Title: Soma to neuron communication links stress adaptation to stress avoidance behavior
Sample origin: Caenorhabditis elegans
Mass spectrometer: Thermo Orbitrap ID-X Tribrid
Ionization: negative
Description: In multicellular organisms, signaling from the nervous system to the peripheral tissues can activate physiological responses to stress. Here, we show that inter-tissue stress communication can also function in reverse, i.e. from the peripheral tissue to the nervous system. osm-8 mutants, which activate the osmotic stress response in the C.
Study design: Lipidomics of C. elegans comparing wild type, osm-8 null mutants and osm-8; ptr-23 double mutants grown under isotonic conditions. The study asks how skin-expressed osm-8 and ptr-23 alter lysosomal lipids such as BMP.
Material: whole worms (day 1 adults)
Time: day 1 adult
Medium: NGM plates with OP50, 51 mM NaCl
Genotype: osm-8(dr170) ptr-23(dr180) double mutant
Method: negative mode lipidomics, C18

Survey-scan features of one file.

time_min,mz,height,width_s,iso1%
3.22,296.259,5.5e4,14,-
3.22,527.395,5.2e4,15,-
3.22,360.275,5.1e4,8,-
3.22,257.067,4.8e4,14,-
3.22,371.134,4.4e4,6,-
3.25,1006.684,2.0e5,6,55
3.25,999.640,1.1e5,6,-
3.25,460.328,5.2e4,8,-
3.25,416.022,4.4e4,32,-
3.25,492.309,4.4e4,6,-
3.25,434.211,4.3e4,8,-
3.27,662.365,1.2e5,11,-
3.27,545.260,6.4e4,107,-
3.27,274.101,5.3e4,17,-
3.27,479.250,4.7e4,24,-
3.27,535.312,4.7e4,110,-
3.27,523.276,4.3e4,61,-
3.30,669.408,2.5e5,11,32
3.30,1115.797,1.9e5,5,-
3.30,573.390,1.8e5,8,-
3.30,513.368,1.7e5,8,-
3.30,1108.754,1.3e5,5,-
3.30,411.275,1.1e5,23,-
3.30,506.325,9.1e4,15,-
3.30,575.344,6.5e4,29,-
3.30,958.528,6.3e4,43,-
3.30,590.380,6.2e4,9,-
3.30,559.313,5.3e4,40,-
3.30,432.232,4.9e4,20,-
3.30,603.302,4.5e4,21,-
3.30,473.202,4.3e4,23,-
3.32,332.143,6.3e4,21,-
3.32,311.114,6.2e4,59,-
3.32,531.318,6.0e4,9,-
3.32,524.299,5.5e4,9,-
3.35,310.239,2.2e5,11,-
3.35,402.286,1.3e5,9,-
3.35,766.450,6.9e4,9,-
3.35,431.265,5.1e4,11,-
3.35,309.280,4.7e4,24,-
3.35,309.134,4.2e4,15,-
3.37,447.064,2.3e5,14,34
3.37,283.228,1.4e5,145,-
3.37,682.393,1.0e5,9,-
3.40,577.286,4.5e4,9,-
3.42,678.398,3.7e5,14,41
3.42,560.297,2.2e5,8,-
3.42,263.202,1.8e5,11,-
3.42,760.440,7.1e4,37,-
3.42,441.212,6.0e4,58,-
3.42,437.239,4.4e4,11,-
3.42,507.030,4.4e4,11,-
3.45,489.270,9.7e4,17,-
3.45,762.455,5.1e4,6,-
3.45,469.317,4.7e4,27,-
3.47,716.414,8.4e4,11,-
3.47,457.102,7.7e4,6,-
3.47,832.460,5.4e4,17,-
3.47,555.390,4.9e4,11,-
3.50,561.337,1.6e5,6,-
3.50,704.414,1.5e5,17,-
3.50,724.440,1.0e5,14,-
3.50,621.358,9.5e4,6,-
3.50,367.249,6.7e4,23,-
3.50,624.332,6.7e4,8,-
3.50,900.524,6.4e4,34,-
3.50,692.414,6.3e4,18,-
3.50,258.106,4.7e4,15,-
3.52,575.093,2.9e5,14,44
3.52,435.151,2.9e5,14,-
3.52,513.129,2.2e5,12,-
3.52,285.207,2.1e5,67,-
3.52,606.377,2.0e5,8,-
3.52,319.228,1.4e5,6,-
3.52,329.233,1.3e5,29,-
3.52,774.455,1.3e5,14,-
3.52,285.243,1.0e5,20,-
3.52,942.533,9.7e4,29,47
3.52,961.548,8.2e4,34,-
3.52,483.332,8.2e4,34,-
3.52,632.356,7.4e4,12,-
3.52,455.301,7.1e4,52,-
3.52,443.301,6.6e4,21,-
3.55,425.327,1.9e5,40,-
3.55,413.327,1.8e5,41,-
3.55,487.327,1.6e5,11,-
3.55,423.348,1.0e5,40,-
3.55,507.332,9.6e4,12,-
3.55,447.311,8.9e4,12,-
3.55,425.291,8.4e4,35,-
3.55,493.390,8.1e4,40,-
3.55,511.364,8.1e4,32,-
3.55,429.322,7.1e4,24,-
3.55,471.369,6.6e4,29,-
3.55,840.465,6.1e4,38,-
3.55,890.466,5.9e4,9,-
3.58,451.201,3.3e5,8,-
3.58,391.180,3.2e5,8,-
3.58,441.107,2.4e5,9,-
3.58,301.202,2.4e5,11,-
3.58,730.429,2.0e5,15,-
3.58,944.549,1.8e5,24,-
3.58,706.429,1.7e5,9,39
3.58,367.285,1.6e5,44,-
3.58,483.369,1.4e5,40,-
3.58,583.421,9.6e4,20,-
3.58,525.379,9.3e4,40,-
3.58,441.285,9.0e4,50,-
3.58,441.358,8.9e4,37,-
3.58,924.523,8.9e4,38,-
3.58,328.257,8.0e4,24,-
3.58,497.421,7.9e4,27,-
3.58,627.484,7.2e4,29,-
3.58,611.452,7.0e4,24,-
3.58,359.244,6.2e4,18,-
3.58,429.285,5.9e4,52,-
3.58,254.221,5.6e4,47,-
3.60,648.388,2.5e5,6,-
3.60,453.358,2.0e5,26,-
3.60,660.388,1.7e5,9,-
3.60,383.280,1.7e5,50,-
3.60,301.236,1.7e5,6,-
3.60,355.285,1.5e5,58,-
3.60,722.424,1.4e5,9,-
3.60,372.275,1.3e5,9,-
3.60,465.223,1.2e5,8,-
3.60,950.538,1.1e5,46,-
3.60,552.330,1.0e5,8,-
3.60,846.476,9.8e4,47,-
3.60,553.411,9.7e4,30,-
3.60,426.330,9.5e4,23,-
3.60,441.322,9.5e4,43,-
3.60,878.466,8.7e4,20,-
3.60,800.471,8.5e4,50,-
3.60,573.330,8.1e4,6,-
3.60,443.338,7.5e4,23,-
3.60,515.359,5.4e4,9,-
3.63,530.198,2.9e5,6,-
3.63,437.291,2.4e5,17,-
3.63,602.346,2.1e5,6,-
3.63,960.544,1.8e5,27,-
3.63,937.514,1.7e5,6,-
3.63,395.316,1.7e5,29,-
3.63,341.233,1.6e5,29,-
3.63,371.280,1.6e5,29,-
3.63,343.212,1.5e5,34,-
3.63,569.137,1.5e5,15,-
3.63,396.218,1.4e5,8,-
3.63,353.269,1.4e5,27,-
3.63,299.223,1.3e5,38,-
3.63,553.447,1.3e5,52,-
3.63,357.264,1.2e5,29,-
3.63,439.343,1.2e5,34,-
3.63,343.249,1.2e5,34,-
3.63,256.200,1.1e5,40,-
3.63,550.315,1.1e5,15,-
3.63,666.398,1.1e5,9,-
3.63,952.553,1.1e5,26,-
3.63,385.296,1.1e5,34,-
3.63,948.521,1.0e5,26,-
3.63,597.437,9.8e4,33,-
3.63,569.442,9.7e4,37,-
3.63,467.338,9.7e4,20,-
3.63,637.468,9.7e4,17,-
3.63,541.411,9.5e4,23,-
3.63,456.377,9.4e4,43,-
3.63,481.353,9.3e4,40,-
3.63,381.301,9.1e4,44,-
3.63,485.348,8.7e4,32,-
3.63,399.311,8.7e4,38,-
3.63,565.447,8.6e4,41,-
3.63,646.372,8.1e4,18,-
3.63,559.349,7.6e4,34,-
3.63,904.554,7.4e4,11,-
3.63,427.233,7.1e4,20,-
3.63,531.317,7.1e4,9,-
3.63,495.369,6.6e4,27,-
3.63,946.528,6.5e4,38,-
3.63,590.345,5.7e4,8,-
3.65,369.301,3.4e5,40,21
3.65,327.254,2.7e5,52,-
3.65,311.259,2.3e5,29,-
3.65,353.306,2.0e5,37,-
3.65,409.332,1.9e5,26,-
3.65,397.332,1.9e5,40,-
3.65,427.343,1.7e5,30,-
3.65,439.379,1.6e5,46,43
3.65,469.353,1.6e5,24,-
3.65,325.238,1.5e5,41,-
3.65,367.321,1.2e5,49,-
3.65,369.264,1.2e5,37,-
3.65,497.385,1.2e5,46,-
3.65,652.383,1.2e5,12,-
3.65,387.275,1.1e5,26,-
3.65,455.338,1.0e5,38,-
3.65,412.351,9.6e4,56,-
3.65,483.405,9.2e4,35,-
3.65,397.296,8.8e4,41,-
3.65,499.364,8.6e4,41,-
3.65,270.215,7.9e4,35,-
3.65,513.379,7.3e4,62,-
3.65,315.254,7.3e4,56,-
3.65,497.348,6.5e4,67,-
3.65,499.400,6.3e4,20,-
3.65,639.484,6.0e4,47,-
3.65,635.060,5.8e4,15,-
3.65,455.228,5.2e4,44,-
3.65,465.358,4.8e4,12,-
3.68,564.344,2.6e5,8,-
3.68,467.374,2.5e5,40,34
3.68,748.439,2.2e5,9,-
3.68,411.311,1.4e5,47,-
3.68,339.254,1.3e5,34,-
3.68,618.341,9.6e4,9,-
3.68,932.528,8.8e4,24,-
3.68,539.395,7.7e4,33,-
3.68,507.030,7.5e4,9,-
3.68,346.260,6.4e4,46,-
3.68,569.406,5.9e4,20,-
3.68,299.201,4.9e4,17,-
3.70,413.290,3.1e5,15,-
3.70,926.539,1.7e5,33,58
3.70,738.456,1.5e5,11,-
3.70,469.390,1.4e5,38,37
3.70,720.445,1.4e5,11,-
3.70,604.362,1.4e5,8,-
3.70,830.482,1.1e5,30,-
3.70,583.458,8.7e4,47,-
3.70,523.400,8.6e4,27,-
3.70,581.442,8.6e4,37,-
3.70,451.343,8.4e4,32,-
3.70,625.468,7.6e4,38,-
3.70,513.416,6.1e4,32,-
3.73,744.445,3.1e5,12,53
3.73,388.307,2.6e5,6,-
3.73,405.222,2.4e5,8,-
3.73,383.316,1.7e5,27,28
3.73,828.466,8.2e4,27,-
3.73,620.357,7.9e4,18,-
3.73,862.471,5.7e4,9,-
3.73,415.306,5.5e4,12,-
3.73,744.409,5.5e4,11,-
3.73,438.367,5.1e4,8,-
3.75,299.026,3.0e5,8,-
3.75,698.286,2.4e5,8,-
3.75,517.338,1.9e5,8,-
3.75,795.273,1.1e5,6,-
3.75,908.528,1.1e5,21,-
3.75,681.296,1.0e5,6,-
3.75,509.384,9.2e4,49,-
3.75,555.427,8.7e4,37,-
3.75,934.543,8.3e4,24,-
3.75,346.158,7.6e4,18,-
3.75,597.473,7.4e4,24,-
3.75,535.436,6.9e4,14,-
3.75,410.335,6.8e4,21,-
3.75,457.317,6.5e4,38,-
3.75,537.416,6.5e4,30,-
3.75,409.296,6.5e4,52,-
3.78,359.220,3.7e5,8,-
3.78,503.214,3.4e5,8,-
3.78,325.275,1.6e5,53,-
3.78,451.379,1.6e5,37,-
3.78,616.362,1.3e5,8,-
3.78,511.400,1.2e5,46,-
3.78,595.458,9.9e4,35,-
3.78,567.426,8.6e4,47,-
3.78,551.431,8.4e4,64,-
3.78,756.445,8.4e4,12,-
3.78,653.071,7.4e4,17,-
3.78,870.512,6.9e4,17,-
3.78,892.482,6.4e4,26,-
3.78,309.171,6.3e4,17,-
3.78,529.265,4.6e4,14,-
3.80,358.296,2.8e5,14,-
3.80,455.374,2.4e5,50,-
3.80,437.363,1.5e5,44,-
3.80,676.381,1.3e5,8,-
3.80,525.416,1.2e5,53,-
3.80,590.346,9.2e4,11,-
3.80,888.523,8.1e4,46,-
3.80,395.192,7.5e4,21,-
3.80,453.395,6.9e4,30,-
3.80,391.161,5.8e4,14,-
3.80,432.232,5.5e4,9,-
3.83,414.359,1.4e5,9,-
3.83,481.390,9.6e4,41,-
3.83,962.559,8.2e4,52,-
3.83,383.244,5.3e4,17,-
3.83,527.431,5.2e4,20,-
3.83,611.489,5.1e4,14,-
3.83,401.254,4.8e4,18,-
3.85,411.348,3.8e5,35,-
3.85,692.414,3.4e5,9,42
3.85,427.306,2.0e5,9,-
3.85,642.377,1.3e5,9,-
3.85,911.548,9.8e4,32,-
3.85,974.560,7.4e4,30,-
3.85,390.312,6.5e4,72,-
3.85,332.143,5.1e4,11,-
3.85,337.275,4.5e4,9,-
3.88,575.346,1.6e5,9,-
3.88,788.471,9.0e4,23,-
3.88,592.362,8.8e4,8,-
3.88,770.460,7.8e4,29,-
3.88,718.430,7.6e4,21,-
3.88,443.301,6.7e4,32,-
3.88,884.528,6.2e4,29,-
3.88,487.218,5.3e4,15,-
3.88,653.499,4.8e4,14,-
3.91,501.129,2.4e5,18,34
3.91,539.431,1.2e5,62,-
3.91,858.476,9.1e4,47,54
3.91,325.129,6.9e4,90,-
3.91,732.445,6.7e4,8,-
3.91,896.528,6.7e4,20,-
3.91,475.291,5.2e4,41,-
3.91,440.382,5.2e4,11,-
3.91,706.429,5.0e4,14,-
3.93,439.306,2.4e5,12,27
3.93,910.544,1.7e5,30,-
3.93,439.183,1.3e5,8,-
3.93,860.491,1.2e5,40,81
3.93,634.372,7.8e4,20,-
3.93,894.549,7.3e4,17,-
3.93,583.421,6.3e4,12,-
3.93,418.216,5.3e4,61,-
3.93,594.341,5.1e4,8,-
3.96,495.405,1.6e5,49,-
3.96,327.290,1.3e5,9,-
3.96,341.306,8.9e4,49,-
3.96,567.463,8.7e4,53,-
3.96,465.395,7.3e4,52,-
3.96,916.555,6.8e4,17,-
3.96,403.270,5.6e4,49,-
3.96,501.234,5.2e4,27,-
3.96,515.286,5.1e4,14,-
3.96,889.526,4.3e4,21,-
3.98,313.078,1.8e5,11,-
3.98,842.481,1.0e5,52,-
3.98,511.437,9.2e4,46,-
3.98,297.047,8.9e4,8,-
3.98,609.473,8.5e4,46,-
3.98,876.486,7.3e4,18,65
3.98,890.540,7.2e4,21,-
3.98,272.122,7.1e4,71,-
3.98,716.414,6.3e4,8,-
3.98,946.564,5.5e4,20,-
4.01,384.312,2.2e5,6,-
4.01,506.325,2.2e5,14,-
4.01,463.327,2.1e5,8,-
4.01,561.096,1.8e5,9,-
4.01,491.337,1.6e5,5,-
4.01,630.377,1.3e5,17,-
4.01,674.403,7.9e4,23,-
4.01,759.464,6.8e4,12,-
4.01,736.440,5.6e4,8,-
4.01,311.113,5.3e4,53,-
4.01,540.435,5.0e4,24,-
4.01,404.200,4.2e4,11,-
4.03,450.299,3.4e5,8,-
4.03,335.220,1.7e5,6,-
4.03,913.563,9.8e4,43,-
4.03,649.112,9.0e4,44,-
4.03,872.528,7.3e4,29,-
4.03,915.542,7.1e4,37,-
4.03,886.544,6.7e4,55,-
4.03,288.998,6.4e4,17,-
4.03,593.478,5.6e4,11,-
4.03,300.153,5.2e4,12,-
4.03,441.213,4.9e4,11,-
4.06,435.151,2.5e5,9,-
4.06,928.554,2.0e5,53,-
4.06,509.421,2.0e5,53,-
4.06,455.316,1.8e5,6,-
4.06,386.239,1.3e5,14,-
4.06,541.411,5.1e4,17,-
4.06,255.241,4.5e4,14,-
4.08,359.153,2.1e5,12,-
4.08,666.398,1.5e5,6,-
4.08,259.243,1.4e5,6,-
4.08,395.353,1.4e5,58,-
4.08,291.091,1.3e5,6,-
4.08,784.476,1.2e5,14,-
4.08,660.387,1.0e5,9,-
4.08,583.189,9.9e4,12,-
4.08,360.193,8.7e4,6,-
4.08,772.476,7.3e4,30,-
4.08,874.544,6.7e4,38,-
4.08,429.176,6.2e4,21,-
4.08,487.291,5.3e4,53,-
4.08,387.275,5.2e4,18,-
4.08,258.106,4.8e4,33,-
4.08,555.463,4.5e4,20,-
4.11,452.314,2.5e5,6,-
4.11,429.322,1.9e5,8,-
4.11,844.497,1.3e5,29,-
4.11,457.188,7.6e4,9,-
4.11,541.374,6.2e4,6,-
4.11,782.460,5.8e4,14,-
